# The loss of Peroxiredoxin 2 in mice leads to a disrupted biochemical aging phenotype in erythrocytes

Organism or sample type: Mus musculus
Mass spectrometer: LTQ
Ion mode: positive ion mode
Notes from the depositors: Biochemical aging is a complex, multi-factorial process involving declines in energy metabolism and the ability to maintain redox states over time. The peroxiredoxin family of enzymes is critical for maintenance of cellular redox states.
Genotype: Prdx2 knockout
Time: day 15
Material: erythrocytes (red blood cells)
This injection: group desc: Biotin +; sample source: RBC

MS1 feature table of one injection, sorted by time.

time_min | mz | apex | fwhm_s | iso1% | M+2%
1.11 | 190.1 | 9.4e3 | 2 | - | -
1.11 | 236.0 | 8.5e3 | 2 | - | -
1.11 | 281.1 | 7.5e3 | 3 | - | -
1.11 | 321.8 | 2.0e4 | 2 | - | -
1.11 | 193.1 | 1.2e4 | 4 | - | -
1.11 | 212.1 | 1.2e4 | 25 | - | -
1.11 | 327.4 | 1.2e4 | 3 | - | -
1.11 | 259.1 | 1.0e4 | 2 | - | -
1.11 | 252.0 | 9.6e3 | 4 | - | -
1.11 | 122.4 | 8.9e3 | 2 | - | -
1.11 | 307.1 | 7.1e3 | 2 | - | -
1.11 | 381.3 | 7.0e3 | 2 | - | -
1.11 | 314.0 | 6.7e3 | 2 | - | -
1.11 | 402.2 | 6.0e3 | 2 | - | -
1.12 | 547.0 | 4.3e4 | 3 | 20 | -
1.12 | 484.3 | 2.2e4 | 2 | 20 | -
1.12 | 287.0 | 1.6e4 | 3 | - | -
1.12 | 301.0 | 8.2e3 | 3 | - | -
1.12 | 260.0 | 7.6e3 | 2 | - | -
1.12 | 296.1 | 7.4e3 | 4 | - | -
1.12 | 402.8 | 6.3e3 | 4 | - | -
1.13 | 212.9 | 4.1e4 | 2 | - | -
1.13 | 546.7 | 3.9e4 | 3 | 22 | -
1.13 | 107.2 | 3.8e4 | 2 | - | -
1.13 | 303.0 | 3.3e4 | 2 | - | -
1.13 | 175.1 | 2.9e4 | 2 | - | -
1.13 | 191.1 | 1.7e4 | 3 | - | -
1.13 | 302.1 | 1.4e4 | 2 | - | -
1.13 | 358.0 | 8.0e3 | 4 | - | -
1.13 | 365.9 | 7.6e3 | 5 | - | -
1.13 | 335.2 | 6.8e3 | 3 | - | -
1.13 | 284.2 | 6.8e3 | 4 | - | -
1.13 | 579.8 | 1.6e4 | 1 | - | -
1.13 | 340.1 | 1.6e4 | 2 | - | -
1.13 | 419.2 | 1.0e4 | 1 | - | -
1.13 | 265.9 | 7.9e3 | 3 | - | -
1.13 | 518.9 | 6.7e3 | 5 | - | -
1.13 | 333.0 | 6.3e3 | 5 | - | -
1.15 | 515.7 | 1.5e4 | 2 | - | -
1.15 | 114.2 | 5.7e4 | 5 | - | -
1.15 | 364.1 | 4.3e4 | 4 | 19 | -
1.15 | 670.9 | 3.4e4 | 2 | 32 | 7
1.15 | 330.0 | 2.2e4 | 4 | - | -
1.15 | 977.8 | 1.2e4 | 1 | - | -
1.15 | 668.0 | 1.2e4 | 2 | 39 | -
1.15 | 231.1 | 1.2e4 | 9 | - | -
1.15 | 392.0 | 7.3e3 | 3 | - | -
1.16 | 251.1 | 2.3e4 | 2 | - | -
1.16 | 656.0 | 2.3e4 | 2 | - | -
1.16 | 290.1 | 1.7e4 | 4 | - | -
1.16 | 292.2 | 1.6e4 | 2 | - | -
1.16 | 392.8 | 6.3e3 | 4 | - | -
1.17 | 349.0 | 4.4e4 | 2 | 17 | -
1.17 | 443.7 | 2.5e4 | 2 | 24 | -
1.17 | 370.4 | 8.3e3 | 4 | - | -
1.17 | 273.1 | 7.7e3 | 7 | - | -
1.18 | 411.3 | 1.4e4 | 5 | - | -
1.18 | 289.1 | 1.3e4 | 3 | - | -
1.18 | 232.1 | 7.0e3 | 4 | - | -
1.19 | 743.9 | 1.6e4 | 4 | 27 | -
1.19 | 526.9 | 1.1e4 | 10 | - | -
1.20 | 208.1 | 1.0e4 | 3 | - | -
1.20 | 238.0 | 9.4e3 | 4 | - | -
1.20 | 419.0 | 7.2e3 | 5 | - | -
1.20 | 205.1 | 3.2e4 | 10 | - | -
1.20 | 234.0 | 2.7e4 | 11 | - | -
1.20 | 224.0 | 2.2e4 | 11 | - | -
1.20 | 197.0 | 2.0e4 | 11 | - | -
1.20 | 223.1 | 2.0e4 | 12 | - | -
1.20 | 184.1 | 1.6e4 | 10 | - | -
1.20 | 101.2 | 1.3e4 | 10 | - | -
1.20 | 288.0 | 6.6e3 | 4 | - | -
1.21 | 209.9 | 3.6e4 | 10 | - | -
1.21 | 178.0 | 1.9e4 | 11 | - | -
1.21 | 165.1 | 1.6e4 | 10 | - | -
1.21 | 193.1 | 1.0e4 | 10 | - | -
1.22 | 111.1 | 9.4e3 | 9 | - | -
1.22 | 411.9 | 7.6e3 | 7 | 40 | -
1.23 | 410.6 | 9.1e3 | 2 | - | -
1.23 | 686.0 | 1.0e4 | 3 | 33 | -
1.23 | 762.7 | 9.3e3 | 2 | 46 | -
1.23 | 256.2 | 9.2e3 | 12 | - | -
1.23 | 995.7 | 8.4e3 | 1 | - | -
1.23 | 693.9 | 7.5e3 | 2 | - | -
1.23 | 701.9 | 6.5e3 | 2 | 19 | -
1.24 | 134.2 | 8.6e3 | 10 | - | -
1.24 | 106.2 | 6.7e3 | 6 | - | -
1.25 | 383.1 | 3.4e4 | 2 | 28 | 16
1.25 | 354.2 | 1.0e4 | 8 | - | -
1.26 | 172.2 | 1.2e4 | 12 | - | -
1.26 | 214.1 | 1.2e4 | 10 | - | -
1.26 | 247.1 | 1.2e4 | 6 | - | -
1.26 | 382.1 | 8.3e3 | 3 | - | -
1.26 | 352.1 | 8.0e3 | 3 | - | -
1.26 | 230.1 | 7.3e3 | 12 | - | -
1.27 | 344.1 | 2.7e4 | 2 | 23 | 15
1.27 | 121.2 | 2.6e4 | 3 | - | -
1.27 | 409.0 | 6.1e3 | 5 | - | -
1.28 | 127.2 | 1.5e4 | 11 | - | -
1.28 | 366.1 | 1.2e4 | 2 | 36 | -
